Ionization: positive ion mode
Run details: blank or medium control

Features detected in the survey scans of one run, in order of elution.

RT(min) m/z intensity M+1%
27.64 120.081 1.0e4 -
27.64 118.069 8.8e3 -
27.64 149.083 7.1e3 -
27.67 130.164 1.9e4 -
27.67 151.061 1.6e4 -
27.67 222.148 1.2e4 -
27.67 131.156 1.1e4 -
27.67 135.102 1.1e4 -
27.67 133.101 1.1e4 -
27.67 83.000 8.9e3 -
27.70 125.035 1.3e4 -
27.70 170.081 1.2e4 -
27.74 156.066 9.7e3 -
27.74 249.049 9.2e3 -
27.84 202.144 1.3e4 -
27.84 141.111 1.1e4 -
